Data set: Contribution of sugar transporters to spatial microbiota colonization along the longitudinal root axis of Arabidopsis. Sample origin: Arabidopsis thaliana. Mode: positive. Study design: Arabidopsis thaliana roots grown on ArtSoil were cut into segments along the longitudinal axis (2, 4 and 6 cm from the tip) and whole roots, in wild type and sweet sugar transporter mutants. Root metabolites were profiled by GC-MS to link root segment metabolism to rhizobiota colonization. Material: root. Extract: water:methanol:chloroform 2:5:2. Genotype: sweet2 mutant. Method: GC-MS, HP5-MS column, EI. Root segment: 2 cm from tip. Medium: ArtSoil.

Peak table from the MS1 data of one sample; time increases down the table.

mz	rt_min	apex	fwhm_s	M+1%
68.1	7.55	3.5e3	2	-
124.1	7.55	2.5e3	2	-
97.1	7.56	4.9e3	2	-
99.0	7.56	2.3e3	2	-
98.0	7.56	1.9e3	2	-
95.0	7.56	1.8e3	2	-
137.0	7.56	1.6e3	2	-
211.0	7.56	3.8e3	2	22
163.0	7.56	7.6e3	1	17
133.0	7.56	6.3e3	2	-
256.0	7.56	4.1e3	1	23
195.0	7.56	2.7e3	1	19
168.0	7.59	2.8e3	2	-
166.0	7.59	2.3e3	2	-
151.0	7.60	3.5e3	2	-
356.0	7.64	2.0e3	2	-
185.0	7.64	2.1e3	2	-
241.0	7.64	2.0e3	2	18
187.0	7.64	1.7e3	1	-
355.0	7.67	5.1e3	1	-
267.0	7.67	4.8e3	1	-
87.0	7.67	1.6e3	4	-
103.0	7.68	9.7e3	2	-
146.1	7.68	7.9e3	2	-
191.1	7.68	7.3e3	1	18
86.0	7.68	7.3e3	2	-
119.0	7.68	6.9e3	2	-
100.0	7.68	5.3e3	2	-
104.0	7.68	4.9e3	2	-
101.0	7.68	3.8e3	1	-
218.1	7.68	3.6e3	1	24
105.0	7.68	3.3e3	2	-
116.0	7.68	3.0e3	2	-
88.1	7.68	2.9e3	2	-
61.0	7.68	2.4e3	2	-
177.0	7.68	2.3e3	2	-
115.0	7.68	1.8e3	2	-
80.9	7.68	1.7e3	2	-
176.1	7.68	8.6e3	1	-
171.0	7.68	3.5e3	2	-
99.0	7.68	3.2e3	2	-
117.0	7.68	3.0e3	2	-
162.0	7.68	2.9e3	1	-
189.1	7.68	1.7e3	1	-
204.1	7.68	1.6e3	1	-
253.1	7.69	1.2e4	2	22
225.0	7.69	4.5e3	2	23
227.0	7.69	4.2e3	1	20
237.0	7.69	3.3e3	2	20
180.9	7.69	1.7e3	1	-
135.0	7.69	4.7e3	2	-
216.1	7.72	2.5e3	2	-
188.0	7.72	2.6e3	1	-
210.0	7.73	1.9e3	2	-
224.1	7.73	1.7e3	2	-
71.0	7.73	2.3e3	2	-
128.0	7.73	2.0e3	2	-
126.0	7.77	9.9e3	3	-
139.0	7.77	7.9e3	2	-
140.0	7.77	2.3e3	2	-
106.0	7.78	1.9e3	4	-
201.0	7.79	2.4e3	1	-
176.0	7.79	1.8e3	2	-
145.0	7.79	1.6e3	2	-
117.0	7.79	3.5e3	2	-
143.0	7.80	2.7e3	2	-
181.1	7.81	6.9e3	2	11
82.0	7.81	2.1e3	2	-
112.1	7.81	8.4e3	2	-
70.0	7.81	3.6e3	3	-
169.0	7.82	3.5e3	2	-
131.0	7.86	1.1e4	2	-
89.0	7.87	2.2e3	2	-
216.2	7.87	1.8e3	2	-
91.0	7.92	5.7e3	2	-
116.0	7.92	4.9e3	2	-
108.0	7.92	3.5e3	2	-
63.0	7.92	3.3e3	2	-
88.0	7.92	2.7e3	2	-
86.0	7.92	2.3e3	2	-
198.0	7.92	2.1e3	1	-
61.0	7.92	2.0e3	2	-
200.0	7.92	1.9e3	1	-
71.0	7.92	1.7e3	3	-
285.1	7.93	1.1e4	1	16
72.1	7.93	1.0e4	2	-
118.0	7.93	5.4e3	2	-
143.0	7.93	3.5e3	2	-
195.0	7.93	2.1e3	2	-
109.0	7.93	2.1e3	2	-
231.9	7.93	1.6e3	1	-
120.0	7.93	1.6e3	2	-
215.1	7.93	8.9e3	1	21
132.0	7.93	6.0e3	2	-
83.1	7.93	3.5e3	2	-
173.0	7.93	1.9e3	1	-
145.0	7.94	2.0e3	2	-
207.0	7.96	1.2e4	2	25
265.0	7.96	1.2e4	2	29
117.0	7.96	1.1e4	2	-
